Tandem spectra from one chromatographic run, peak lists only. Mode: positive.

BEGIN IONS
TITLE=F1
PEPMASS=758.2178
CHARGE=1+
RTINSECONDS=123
149.0442 544
221.0839 351
225.0413 288
281.0500 691
299.0603 999
341.0174 394
344.9763 203
355.0675 288
359.0270 673
415.0344 422
END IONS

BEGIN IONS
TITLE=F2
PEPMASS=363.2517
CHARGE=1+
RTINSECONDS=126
99.1199 315
148.9167 197
197.1395 34
247.1107 999
265.1800 227
318.1186 61
318.9894 36
327.2051 69
345.1610 445
346.0999 100
END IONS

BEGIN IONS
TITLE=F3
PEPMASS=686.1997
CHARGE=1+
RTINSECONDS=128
341.0662 93
342.0558 53
343.0046 57
355.1960 97
357.0498 135
429.0597 428
430.1854 224
431.1046 999
650.5736 56
668.0209 77
END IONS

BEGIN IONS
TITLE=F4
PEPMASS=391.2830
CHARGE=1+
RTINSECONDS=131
71.0431 115
113.0601 281
148.9614 999
166.9238 210
260.9951 288
279.0769 941
373.2964 27
374.1151 25
END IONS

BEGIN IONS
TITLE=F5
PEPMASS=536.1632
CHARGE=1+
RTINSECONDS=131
149.0442 579
167.0547 138
221.0832 110
223.0624 103
281.0499 784
299.0605 999
341.0159 86
344.9747 256
359.0272 151
415.0348 461
END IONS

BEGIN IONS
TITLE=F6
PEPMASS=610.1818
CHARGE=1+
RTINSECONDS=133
149.0441 169
221.0833 277
239.0935 117
281.0500 155
285.0085 274
299.0605 174
355.0684 999
400.9832 115
415.0351 78
418.9936 60
END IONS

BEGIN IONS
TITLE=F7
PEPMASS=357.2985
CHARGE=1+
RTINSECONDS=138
115.0179 398
132.9650 233
227.1828 109
245.2214 999
297.0281 52
298.2513 66
312.2924 92
315.7820 200
339.1582 147
340.2169 97
END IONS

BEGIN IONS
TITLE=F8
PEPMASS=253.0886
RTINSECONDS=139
115.9631 79
168.9831 62
195.0354 110
197.1179 59
207.0095 91
209.0240 475
217.1942 51
229.9224 999
235.2052 52
239.9182 235
END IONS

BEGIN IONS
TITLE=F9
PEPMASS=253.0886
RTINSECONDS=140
149.9435 69
175.1441 79
194.9688 257
197.1278 134
207.2269 152
209.0752 112
211.0401 52
217.0362 146
225.2685 62
235.1573 999
END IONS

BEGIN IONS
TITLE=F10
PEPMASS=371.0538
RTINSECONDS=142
128.9612 308
147.0553 386
195.0312 104
241.0789 485
259.0891 999
311.0355 86
326.0189 67
328.9623 336
352.7333 128
355.0308 361
END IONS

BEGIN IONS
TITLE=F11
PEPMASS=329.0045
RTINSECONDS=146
98.9838 999
174.9911 204
176.9883 113
195.0351 38
250.9991 28
252.9936 26
268.2619 72
305.8566 24
END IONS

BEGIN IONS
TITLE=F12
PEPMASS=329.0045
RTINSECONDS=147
174.9822 109
177.0770 39
250.9457 512
252.9357 999
253.7683 71
269.1630 31
283.3312 32
284.7198 99
311.1345 73
312.0779 94
END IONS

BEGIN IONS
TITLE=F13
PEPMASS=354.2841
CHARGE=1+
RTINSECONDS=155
103.0750 999
119.0697 32
143.0802 37
163.1316 58
247.0908 154
250.9988 37
265.0140 33
285.0085 115
294.9889 191
309.0041 210
END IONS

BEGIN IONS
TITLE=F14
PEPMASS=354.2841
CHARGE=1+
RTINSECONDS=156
103.1198 999
175.0381 614
267.0127 43
283.1378 66
291.3268 76
309.1570 329
310.2434 60
336.2852 246
337.2159 472
338.1204 47
END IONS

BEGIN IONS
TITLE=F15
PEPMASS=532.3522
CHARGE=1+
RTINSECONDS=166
319.1082 39
375.1704 999
431.2328 777
487.2950 282
532.3524 47
END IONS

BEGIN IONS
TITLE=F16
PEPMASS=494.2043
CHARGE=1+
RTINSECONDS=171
314.2799 43
413.2090 58
420.2836 39
431.3428 70
449.3438 999
458.3622 60
462.2751 90
466.4095 42
476.3166 299
477.3439 230
END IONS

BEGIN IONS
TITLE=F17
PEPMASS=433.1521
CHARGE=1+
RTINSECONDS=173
215.1151 97
223.0076 79
244.9702 130
279.1166 336
321.0107 363
335.1753 196
377.0993 999
415.2642 83
416.3186 38
424.8885 40
END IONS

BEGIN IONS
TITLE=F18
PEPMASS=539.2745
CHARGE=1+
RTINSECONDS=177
269.1504 65
293.2330 293
311.2643 617
367.2774 64
385.2911 999
493.4526 101
494.3891 75
506.1603 118
521.3224 645
522.3061 344
END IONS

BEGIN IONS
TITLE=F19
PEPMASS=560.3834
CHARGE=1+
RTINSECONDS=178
388.2875 153
403.2299 200
417.2652 199
435.3573 160
497.3360 504
515.3281 999
524.5267 142
525.3562 186
542.2100 588
543.2963 663
END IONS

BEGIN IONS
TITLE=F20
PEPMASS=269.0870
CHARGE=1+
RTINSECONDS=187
109.0608 58
123.1548 67
135.9736 56
136.9947 265
163.1261 84
191.1527 54
223.2272 50
233.1487 230
251.1548 999
252.1253 62
END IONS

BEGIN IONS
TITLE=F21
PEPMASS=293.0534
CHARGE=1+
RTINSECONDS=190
197.0411 391
215.0754 999
243.0081 146
257.2044 20
261.0282 969
274.1922 23
275.0671 610
END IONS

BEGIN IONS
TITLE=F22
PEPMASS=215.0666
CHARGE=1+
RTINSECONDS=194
71.0898 49
83.0659 163
96.9914 100
101.0648 231
119.0563 999
137.0184 27
164.9593 124
172.1020 95
183.0410 89
197.0594 59
END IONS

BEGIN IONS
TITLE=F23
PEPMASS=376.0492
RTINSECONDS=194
113.0593 787
123.0804 524
220.8870 303
276.9032 321
309.3553 306
320.2157 304
357.2816 390
358.2708 999
END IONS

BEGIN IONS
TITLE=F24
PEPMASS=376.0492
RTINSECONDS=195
313.2072 204
317.2741 116
330.2827 196
331.1910 642
332.3391 145
341.2129 309
344.2477 149
357.2818 472
358.3034 981
359.2558 999
END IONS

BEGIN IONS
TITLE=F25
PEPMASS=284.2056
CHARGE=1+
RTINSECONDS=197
133.0853 614
140.0675 49
151.0956 62
152.0558 157
166.0829 56
167.0863 56
177.1112 119
195.1212 62
239.1475 999
255.1057 219
END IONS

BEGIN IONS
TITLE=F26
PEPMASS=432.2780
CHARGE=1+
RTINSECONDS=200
268.0497 41
268.9788 999
284.9637 54
349.9649 206
350.9716 92
388.0485 26
415.2950 146
END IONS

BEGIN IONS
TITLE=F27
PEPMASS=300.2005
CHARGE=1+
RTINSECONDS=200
128.9528 238
135.0024 188
135.9766 229
201.9319 176
212.0680 999
229.0946 288
240.0992 432
256.1181 162
271.1284 218
298.1046 632
END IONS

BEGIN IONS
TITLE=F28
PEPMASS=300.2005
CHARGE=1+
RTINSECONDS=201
135.9137 63
136.8520 331
201.8584 64
217.9306 56
218.8800 999
229.0301 629
256.1649 69
257.0651 210
271.1137 56
283.1388 560
END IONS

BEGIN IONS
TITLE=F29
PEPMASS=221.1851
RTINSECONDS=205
98.9751 43
104.1066 999
138.9377 366
180.8934 173
221.1882 65
END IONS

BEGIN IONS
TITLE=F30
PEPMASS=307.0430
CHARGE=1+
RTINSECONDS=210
149.0737 27
174.9427 999
209.0746 24
224.9532 36
247.0382 141
248.1212 25
264.0496 106
271.1662 51
289.2517 153
290.0786 96
END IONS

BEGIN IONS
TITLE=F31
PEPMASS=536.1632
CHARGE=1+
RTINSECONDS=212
149.0442 593
167.0544 135
221.0833 140
223.0624 105
281.0499 801
299.0605 999
341.0159 97
344.9748 234
359.0269 162
415.0349 478
END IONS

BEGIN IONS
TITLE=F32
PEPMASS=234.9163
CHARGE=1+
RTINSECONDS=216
137.0173 124
161.2028 67
175.0860 81
176.0922 69
179.1178 101
191.0695 124
193.8737 56
207.1224 156
217.0639 999
218.0449 79
END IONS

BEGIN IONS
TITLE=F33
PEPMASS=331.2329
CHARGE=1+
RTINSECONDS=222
185.0750 999
185.8500 26
187.0524 100
199.0568 227
252.9697 21
256.1605 135
274.1221 65
288.1326 36
END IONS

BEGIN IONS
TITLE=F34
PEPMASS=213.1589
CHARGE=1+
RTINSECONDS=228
70.9913 39
99.0169 31
121.1246 54
141.0623 78
152.9754 55
154.9950 35
167.1341 59
177.0936 127
195.0916 999
196.0635 110
END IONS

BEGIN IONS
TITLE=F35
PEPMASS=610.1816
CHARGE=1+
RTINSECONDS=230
149.0441 159
221.0831 258
239.0935 141
281.0496 151
285.0081 286
299.0602 160
355.0681 999
400.9829 105
415.0350 88
418.9933 53
END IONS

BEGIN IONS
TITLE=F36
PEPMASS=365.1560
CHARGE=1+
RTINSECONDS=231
156.1375 94
174.1479 999
196.8675 33
224.1011 55
256.1276 235
365.1549 607
END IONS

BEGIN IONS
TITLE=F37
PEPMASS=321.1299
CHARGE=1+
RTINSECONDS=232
98.9835 26
127.0156 24
149.1190 166
165.0302 48
180.8927 36
188.1469 37
189.1483 20
195.0403 233
257.1316 46
321.1292 999
END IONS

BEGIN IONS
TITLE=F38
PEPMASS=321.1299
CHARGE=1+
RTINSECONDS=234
149.0621 67
188.1751 87
195.0630 72
261.0663 101
263.0089 65
276.1414 195
277.1784 56
279.2291 115
289.0993 999
303.0845 479
END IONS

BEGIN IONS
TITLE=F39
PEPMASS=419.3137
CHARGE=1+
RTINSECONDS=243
127.1250 492
149.0037 106
265.2040 111
275.0920 999
293.1228 462
320.1704 219
374.3288 184
375.1060 102
401.2700 145
402.0648 104
END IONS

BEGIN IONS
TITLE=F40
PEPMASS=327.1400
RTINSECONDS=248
98.9839 999
137.0454 32
174.9913 379
251.0000 55
292.2160 21
END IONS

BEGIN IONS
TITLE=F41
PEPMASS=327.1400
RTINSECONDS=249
174.9587 79
250.9933 999
253.2630 40
267.1934 49
269.1175 105
283.1096 44
291.2443 66
292.2564 61
309.2357 213
310.2877 108
END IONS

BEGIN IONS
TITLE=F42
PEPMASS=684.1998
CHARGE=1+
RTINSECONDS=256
149.0439 339
221.0835 438
225.0419 325
239.0933 160
285.0085 246
299.0604 162
341.0164 704
355.0683 659
359.0272 999
429.0875 369
END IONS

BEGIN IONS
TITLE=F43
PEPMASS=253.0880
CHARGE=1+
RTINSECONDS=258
155.1771 60
193.1115 59
195.0641 161
207.2244 136
209.1223 46
211.0796 87
217.1685 224
225.2275 61
235.2210 999
236.2909 63
END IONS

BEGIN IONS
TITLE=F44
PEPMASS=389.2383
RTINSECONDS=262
116.0702 123
130.0858 39
185.1279 21
199.1431 83
243.1325 59
245.1481 37
288.1905 527
314.2055 27
357.2106 23
389.2379 999
END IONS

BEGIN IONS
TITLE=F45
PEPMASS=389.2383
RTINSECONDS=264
185.1493 70
199.1585 169
243.0735 138
279.1856 42
288.1546 999
300.1464 52
314.2286 44
357.2727 65
371.1460 122
372.2231 60
END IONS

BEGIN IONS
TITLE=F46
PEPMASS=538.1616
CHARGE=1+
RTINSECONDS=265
149.0441 908
151.0407 264
281.0499 660
282.0492 320
283.0469 728
299.0602 928
300.0614 368
301.0577 999
346.9728 337
417.0329 949
END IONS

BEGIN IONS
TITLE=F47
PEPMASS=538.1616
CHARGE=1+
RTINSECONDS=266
280.9869 144
282.0211 53
282.9947 151
417.1564 29
433.2507 24
503.7534 29
505.0659 576
520.2136 110
521.1270 999
END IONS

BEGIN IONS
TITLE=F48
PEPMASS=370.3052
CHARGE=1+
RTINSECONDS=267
207.1574 375
293.1700 228
295.0277 130
307.2382 296
325.1959 999
326.1585 116
328.1189 180
329.0235 484
352.2392 542
353.2433 272
END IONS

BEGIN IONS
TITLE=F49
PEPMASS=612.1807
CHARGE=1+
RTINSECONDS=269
220.9554 54
281.0410 51
283.0640 55
355.0442 572
356.0338 342
357.0151 999
373.1031 48
579.2042 139
594.6197 112
595.2388 74
END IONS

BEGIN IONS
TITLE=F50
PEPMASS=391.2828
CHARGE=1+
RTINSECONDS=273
71.0710 94
113.0635 308
148.9411 999
166.9217 238
261.1335 195
279.0964 999
328.1887 24
346.1156 28
373.1599 82
END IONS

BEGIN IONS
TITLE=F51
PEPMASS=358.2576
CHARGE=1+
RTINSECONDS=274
85.0842 240
95.1104 188
137.0197 449
144.9422 292
155.0388 999
281.1209 232
295.0883 228
299.1218 788
313.1788 629
340.2617 162
END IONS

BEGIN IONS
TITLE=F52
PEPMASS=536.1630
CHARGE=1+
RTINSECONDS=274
149.0441 594
167.0545 120
221.0832 131
223.0623 122
281.0498 753
299.0604 999
341.0164 103
344.9746 233
359.0271 143
415.0347 475
END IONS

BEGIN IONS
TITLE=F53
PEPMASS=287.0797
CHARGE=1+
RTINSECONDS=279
177.0490 999
185.0235 54
186.1593 54
225.1201 63
228.1419 57
231.1254 50
244.2112 65
245.1509 127
269.1754 502
270.2319 295
END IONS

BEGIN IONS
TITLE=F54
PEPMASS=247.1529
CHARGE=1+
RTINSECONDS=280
143.0106 32
157.0262 139
159.0054 54
159.0420 40
161.0211 34
171.0165 54
185.0215 42
201.0157 303
203.0313 999
204.0351 90
END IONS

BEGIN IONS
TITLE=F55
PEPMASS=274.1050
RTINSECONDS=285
201.0157 83
203.0314 999
214.0837 78
231.0630 33
274.1048 185
END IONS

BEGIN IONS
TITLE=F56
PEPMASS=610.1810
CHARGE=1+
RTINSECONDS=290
149.0441 135
221.0832 260
239.0934 124
281.0497 132
285.0082 289
299.0601 171
355.0681 999
400.9824 119
415.0343 90
418.9938 65
END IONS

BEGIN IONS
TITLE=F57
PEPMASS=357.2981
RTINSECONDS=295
115.0131 477
133.0201 310
227.2324 250
245.2021 999
269.0928 304
299.0066 102
312.1608 84
321.2110 74
339.3047 224
340.3894 122
END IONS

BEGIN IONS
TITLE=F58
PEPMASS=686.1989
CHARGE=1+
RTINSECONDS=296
341.0291 45
342.9865 109
355.0591 146
356.0225 46
356.9840 78
370.9586 45
429.0116 380
430.1324 260
431.0507 999
668.3286 58
END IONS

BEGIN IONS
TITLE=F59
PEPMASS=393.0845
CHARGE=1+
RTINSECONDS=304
95.0858 48
98.9838 67
150.0270 42
151.0153 64
155.0096 348
163.0148 71
175.0137 49
239.0457 56
337.0222 999
393.0850 405
END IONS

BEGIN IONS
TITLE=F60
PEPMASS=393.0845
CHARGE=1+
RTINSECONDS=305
148.9666 123
149.9656 142
155.0071 686
239.2091 189
337.0178 999
348.1762 205
349.0695 144
361.1840 149
374.4127 187
375.2408 465
END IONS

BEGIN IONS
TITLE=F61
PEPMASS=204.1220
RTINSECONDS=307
85.0863 194
133.1192 62
142.0689 43
145.0114 999
158.0618 40
163.0287 64
169.0851 45
186.0622 252
187.1345 595
187.8857 46
END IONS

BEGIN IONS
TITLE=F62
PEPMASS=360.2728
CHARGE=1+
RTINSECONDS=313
85.0692 292
145.0489 391
181.0448 207
199.0751 80
283.1566 510
297.1890 154
301.1525 999
315.1292 156
342.1227 95
343.3881 60
END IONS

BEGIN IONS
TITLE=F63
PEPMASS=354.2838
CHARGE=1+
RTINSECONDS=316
103.0323 999
175.0504 705
255.0648 27
267.0513 21
308.1434 25
309.1277 117
319.2726 22
336.2881 122
337.1829 329
END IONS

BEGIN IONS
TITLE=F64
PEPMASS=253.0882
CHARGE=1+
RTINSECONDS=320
111.1068 96
169.2048 91
193.1142 115
195.0289 268
207.2581 178
209.0893 72
211.2409 84
217.2033 174
221.1597 71
235.2200 999
END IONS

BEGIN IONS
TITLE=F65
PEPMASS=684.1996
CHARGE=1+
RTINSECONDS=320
149.0440 282
221.0831 346
225.0421 230
239.0936 171
285.0083 170
299.0600 180
341.0161 535
355.0682 530
359.0268 999
429.0870 293
END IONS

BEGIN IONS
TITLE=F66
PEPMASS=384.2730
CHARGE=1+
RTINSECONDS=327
85.0575 265
163.0670 999
181.2110 229
187.1317 252
307.2574 253
321.1510 215
325.2469 269
337.1588 287
339.1985 445
366.2313 318
END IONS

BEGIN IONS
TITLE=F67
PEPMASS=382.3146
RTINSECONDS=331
103.0085 999
175.1346 660
319.1725 395
322.1158 139
323.1875 673
324.0366 96
337.1825 814
346.3138 142
364.3044 594
365.2212 400
END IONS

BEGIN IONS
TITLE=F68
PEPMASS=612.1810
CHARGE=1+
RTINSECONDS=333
220.9590 49
266.9448 61
355.0347 474
356.0339 341
357.0121 999
371.0979 51
373.1356 90
579.1484 68
594.1219 133
595.1526 68
END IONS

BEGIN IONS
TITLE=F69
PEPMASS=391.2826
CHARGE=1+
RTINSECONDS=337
71.1018 121
113.0800 293
148.9610 999
166.9972 245
261.0774 207
279.0956 927
373.2245 59
374.3132 23
END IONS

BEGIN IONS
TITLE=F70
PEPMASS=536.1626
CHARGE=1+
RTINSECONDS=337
149.0443 552
167.0547 128
221.0837 99
223.0626 91
281.0502 720
299.0608 999
341.0167 97
344.9752 221
359.0277 150
415.0352 466
END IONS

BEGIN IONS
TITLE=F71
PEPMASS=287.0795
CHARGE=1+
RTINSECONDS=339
159.0710 109
177.0969 999
205.0298 127
213.0939 103
227.0310 253
231.0662 100
242.2233 131
245.1729 119
269.1824 809
270.0958 256
END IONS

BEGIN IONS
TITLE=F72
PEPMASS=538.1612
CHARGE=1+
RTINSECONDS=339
149.0441 866
151.0406 221
281.0500 658
282.0496 287
283.0468 761
299.0603 817
300.0612 324
301.0575 999
346.9715 384
417.0332 773
END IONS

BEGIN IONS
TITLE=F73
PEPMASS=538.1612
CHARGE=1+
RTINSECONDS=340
281.0047 80
282.0709 49
283.0010 120
433.2389 48
493.2586 28
502.0842 23
505.0703 429
519.9628 93
521.1295 999
522.0228 32
END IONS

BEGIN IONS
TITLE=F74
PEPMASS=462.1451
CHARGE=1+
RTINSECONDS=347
113.1111 21
123.0241 22
345.2105 27
381.2836 46
399.2153 119
417.2836 96
444.3609 150
445.0930 999
446.0014 27
END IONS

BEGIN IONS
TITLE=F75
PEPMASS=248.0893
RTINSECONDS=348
115.0990 71
124.1055 66
188.1069 119
203.0248 109
204.0504 587
204.9492 999
205.9419 86
221.0639 80
230.2540 210
231.1221 188
END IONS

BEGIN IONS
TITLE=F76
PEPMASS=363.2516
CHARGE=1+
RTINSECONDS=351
148.9857 284
247.0784 999
265.1606 225
300.2289 61
303.0994 106
319.2614 88
327.2697 82
345.2843 519
346.2066 89
354.7755 73
END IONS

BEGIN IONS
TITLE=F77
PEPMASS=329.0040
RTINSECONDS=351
98.9838 999
174.9911 218
176.9883 103
195.0345 21
250.9975 21
252.9949 25
268.2616 185
297.1218 25
END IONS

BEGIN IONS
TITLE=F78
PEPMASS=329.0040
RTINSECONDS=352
174.9387 122
176.9762 49
250.9467 468
252.9641 999
268.1989 259
269.1241 53
283.1596 72
284.1459 107
310.2585 39
311.2166 175
END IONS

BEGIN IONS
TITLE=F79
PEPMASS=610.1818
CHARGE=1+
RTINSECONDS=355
149.0441 165
221.0832 273
239.0938 125
281.0497 144
285.0083 285
299.0605 185
355.0682 999
400.9832 119
415.0346 87
418.9945 65
END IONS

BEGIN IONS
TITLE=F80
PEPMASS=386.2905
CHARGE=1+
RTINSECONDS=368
85.0731 336
109.1354 256
145.0220 309
165.1687 389
183.0834 935
323.2628 596
327.2669 999
341.1886 740
368.2653 414
369.2329 332
END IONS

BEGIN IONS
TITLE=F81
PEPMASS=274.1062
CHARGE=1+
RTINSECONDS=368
157.0262 32
159.0056 40
159.0420 34
171.0165 34
201.0159 326
201.0453 124
203.0314 999
214.0836 79
231.0627 27
274.1050 65
END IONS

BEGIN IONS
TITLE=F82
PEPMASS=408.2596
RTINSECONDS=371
157.0640 101
278.2572 108
337.0770 166
345.1685 440
349.2231 290
350.1534 112
363.2540 898
372.2009 99
390.1914 999
391.3085 189
END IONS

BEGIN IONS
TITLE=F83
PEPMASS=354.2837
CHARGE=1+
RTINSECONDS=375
103.0216 999
175.0896 719
309.2549 89
318.2603 28
337.3116 390
END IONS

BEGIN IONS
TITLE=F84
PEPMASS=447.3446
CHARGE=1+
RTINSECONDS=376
99.0950 185
141.0381 640
149.0073 84
289.0640 999
307.2379 650
343.0976 80
386.9386 99
402.2423 140
429.4174 494
430.9799 991
END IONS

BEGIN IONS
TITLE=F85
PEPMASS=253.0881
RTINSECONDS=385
177.0776 59
179.0852 56
189.1955 50
193.0728 98
195.0019 386
197.0784 107
211.0049 344
217.0973 320
225.1298 54
235.2088 999
END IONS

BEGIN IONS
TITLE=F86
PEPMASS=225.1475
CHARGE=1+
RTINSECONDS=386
137.1088 64
151.0932 74
153.0604 79
165.1734 76
169.0764 86
179.0870 158
189.1642 170
197.1475 61
207.1293 999
208.9419 49
END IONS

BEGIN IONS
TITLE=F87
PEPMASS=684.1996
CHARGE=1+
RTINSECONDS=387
149.0441 432
221.0831 407
225.0416 386
239.0939 198
285.0079 376
299.0604 233
341.0162 528
355.0687 322
359.0268 999
400.9840 148
END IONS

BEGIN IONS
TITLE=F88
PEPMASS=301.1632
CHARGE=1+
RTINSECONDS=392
92.0965 28
173.1316 42
180.8581 23
191.0459 39
240.2309 999
255.1671 30
283.0776 67
283.1701 29
283.2047 77
299.1075 113
END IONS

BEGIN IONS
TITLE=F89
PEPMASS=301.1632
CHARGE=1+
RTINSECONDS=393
240.1638 999
241.0402 76
255.2162 210
256.2221 193
257.0284 98
259.1410 53
260.0096 56
265.1174 61
283.2797 430
284.2399 119
END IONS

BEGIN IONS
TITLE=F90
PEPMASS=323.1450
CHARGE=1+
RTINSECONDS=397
209.1527 104
251.0641 84
265.1915 122
277.2577 84
278.0845 293
281.1682 120
287.2317 168
291.0998 128
305.1710 999
305.9009 110
END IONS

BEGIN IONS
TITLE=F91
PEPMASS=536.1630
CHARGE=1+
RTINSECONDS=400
149.0441 541
167.0546 118
221.0831 109
223.0622 94
281.0498 732
299.0604 999
341.0164 93
344.9746 234
359.0268 145
415.0347 442
END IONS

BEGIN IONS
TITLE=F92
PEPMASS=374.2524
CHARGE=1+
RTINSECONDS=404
255.2284 127
293.2977 84
297.2405 108
311.2669 542
314.1611 102
315.1655 70
315.9272 107
329.1651 999
356.1779 461
357.1657 422
END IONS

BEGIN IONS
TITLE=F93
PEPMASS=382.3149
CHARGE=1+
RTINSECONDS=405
103.0434 999
175.0903 632
319.0968 133
320.9343 74
322.1186 107
337.2137 478
346.0426 91
347.2550 280
364.2230 518
365.2964 493
END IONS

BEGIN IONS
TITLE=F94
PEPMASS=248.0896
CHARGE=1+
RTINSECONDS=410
136.0880 41
184.9797 34
188.1610 111
189.2362 56
203.1909 64
203.9911 298
205.0215 999
220.0695 46
230.0703 161
231.0889 52
END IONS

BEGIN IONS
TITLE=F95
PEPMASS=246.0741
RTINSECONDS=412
158.0215 71
186.0526 135
201.0159 83
203.0314 999
246.0735 626
END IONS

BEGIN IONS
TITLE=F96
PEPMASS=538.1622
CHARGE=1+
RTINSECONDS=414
149.0442 849
151.0409 247
281.0497 598
282.0501 277
283.0469 616
299.0602 672
300.0610 320
301.0575 999
346.9724 242
417.0328 666
END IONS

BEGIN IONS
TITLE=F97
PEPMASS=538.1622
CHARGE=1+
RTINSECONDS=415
281.0283 106
282.0746 33
283.0804 143
433.2863 58
475.2487 29
493.3666 38
504.4836 33
505.1523 412
520.3853 184
521.1845 999
END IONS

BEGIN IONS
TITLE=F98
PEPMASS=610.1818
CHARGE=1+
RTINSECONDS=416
149.0442 183
221.0833 313
239.0939 136
281.0499 148
285.0084 292
299.0605 191
355.0685 999
400.9831 111
415.0358 82
418.9941 65
END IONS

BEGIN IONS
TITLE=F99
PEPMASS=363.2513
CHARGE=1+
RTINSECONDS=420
99.0882 397
149.0669 125
168.9169 46
247.0490 999
265.1120 176
299.8208 60
303.1063 49
327.1765 54
345.2513 343
346.2160 91
END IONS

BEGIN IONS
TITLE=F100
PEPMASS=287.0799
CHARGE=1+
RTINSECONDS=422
177.0425 999
189.0748 60
227.2631 174
229.2515 44
243.1673 56
245.1628 96
259.1673 48
268.2725 83
269.1748 469
270.2228 122
END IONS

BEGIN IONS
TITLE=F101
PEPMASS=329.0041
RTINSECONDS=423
98.9839 999
174.9914 231
176.9884 130
195.0343 25
203.0696 21
250.9994 24
252.9958 24
268.2624 189
END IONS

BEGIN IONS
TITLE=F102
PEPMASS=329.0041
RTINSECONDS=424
174.9931 151
176.9676 66
250.9359 451
252.9722 999
268.2286 208
269.1555 63
283.2246 74
284.2997 49
311.2213 120
312.2574 61
END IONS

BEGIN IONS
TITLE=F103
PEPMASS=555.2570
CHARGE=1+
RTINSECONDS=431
465.3965 75
481.1564 96
492.4339 128
495.2091 88
497.2494 999
498.9721 148
509.2585 86
510.4427 95
537.1710 202
538.3065 72
END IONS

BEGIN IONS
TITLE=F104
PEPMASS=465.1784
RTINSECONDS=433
255.2085 25
331.1517 41
377.1341 37
387.2157 681
409.1536 458
420.4202 27
433.2038 999
446.4614 41
447.3190 46
448.2491 71
END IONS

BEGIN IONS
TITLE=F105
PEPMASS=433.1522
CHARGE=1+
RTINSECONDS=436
215.1431 79
244.9873 116
279.0694 272
320.9418 417
322.9503 119
335.1276 288
377.0675 999
387.2153 116
388.1925 182
415.3014 83
END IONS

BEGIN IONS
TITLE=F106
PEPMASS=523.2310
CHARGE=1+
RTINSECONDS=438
183.9947 48
418.4018 75
433.9689 47
464.4932 65
465.2888 999
479.1735 66
504.3414 252
505.2756 490
506.2827 131
507.1504 47
END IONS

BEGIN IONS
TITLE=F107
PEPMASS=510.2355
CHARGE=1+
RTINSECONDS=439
331.1294 452
369.1814 79
377.0902 201
387.1920 690
409.1162 207
433.1522 999
447.1677 27
465.1783 739
END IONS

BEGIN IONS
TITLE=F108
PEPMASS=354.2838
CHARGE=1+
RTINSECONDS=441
103.0613 999
175.0438 698
291.2059 26
309.1620 57
336.2012 135
337.2082 338
END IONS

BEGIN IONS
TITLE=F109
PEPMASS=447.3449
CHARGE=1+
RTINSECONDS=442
99.0517 23
141.0697 110
289.1472 115
307.1307 49
391.0771 999
391.9828 62
429.2382 37
430.1570 22
431.0783 143
END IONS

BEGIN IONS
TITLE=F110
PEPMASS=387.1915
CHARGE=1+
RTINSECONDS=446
175.0148 112
176.0181 43
231.0771 42
232.0806 44
275.0668 49
276.0701 73
331.1292 267
332.1328 999
END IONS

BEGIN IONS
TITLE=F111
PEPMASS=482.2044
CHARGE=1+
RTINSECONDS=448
297.1674 185
401.3846 149
419.3254 389
422.1230 92
424.3621 146
437.3524 639
439.2646 104
446.2110 127
464.2197 875
465.2137 999
END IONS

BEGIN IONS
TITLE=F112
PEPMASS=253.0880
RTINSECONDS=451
137.1519 69
169.0813 104
193.1604 96
195.0629 461
197.1536 97
207.1365 213
210.9871 450
211.9487 71
217.1884 339
235.1722 999
END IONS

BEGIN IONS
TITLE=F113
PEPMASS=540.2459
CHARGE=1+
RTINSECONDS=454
179.0461 27
181.0253 42
195.0409 39
209.0562 21
283.1085 45
313.1190 130
369.1815 343
383.0642 26
439.1266 568
495.1888 999
END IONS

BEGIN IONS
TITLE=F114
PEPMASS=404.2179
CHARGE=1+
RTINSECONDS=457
203.2013 159
239.1874 90
274.1934 149
285.2372 138
307.1838 115
341.1397 999
359.2598 563
360.1822 101
386.2202 523
387.2396 605
END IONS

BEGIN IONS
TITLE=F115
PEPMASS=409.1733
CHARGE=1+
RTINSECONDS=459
331.2442 512
335.2082 105
345.3730 89
347.0251 96
363.2704 268
364.3012 387
365.0630 87
377.1650 999
391.3136 745
392.2614 185
END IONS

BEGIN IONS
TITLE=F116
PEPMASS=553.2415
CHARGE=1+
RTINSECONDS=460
419.2851 30
461.3032 98
490.4101 61
495.3202 999
496.2636 47
507.7167 71
509.4527 49
534.5222 67
535.4517 141
536.3295 40
END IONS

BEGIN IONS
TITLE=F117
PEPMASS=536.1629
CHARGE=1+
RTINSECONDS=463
149.0441 568
167.0546 126
221.0833 105
223.0624 119
281.0498 760
299.0604 999
341.0163 88
344.9748 211
359.0270 138
415.0347 445
END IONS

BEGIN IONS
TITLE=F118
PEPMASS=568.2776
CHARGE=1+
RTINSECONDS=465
463.2793 114
481.2420 154
487.3986 32
495.1814 999
505.5098 62
510.3745 30
523.1090 64
531.8286 36
550.4354 142
556.2335 28
END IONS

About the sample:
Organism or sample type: Mus musculus
MS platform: LTQ Orbitrap Velos Pro
Time: 2 days
Material: lung
Method: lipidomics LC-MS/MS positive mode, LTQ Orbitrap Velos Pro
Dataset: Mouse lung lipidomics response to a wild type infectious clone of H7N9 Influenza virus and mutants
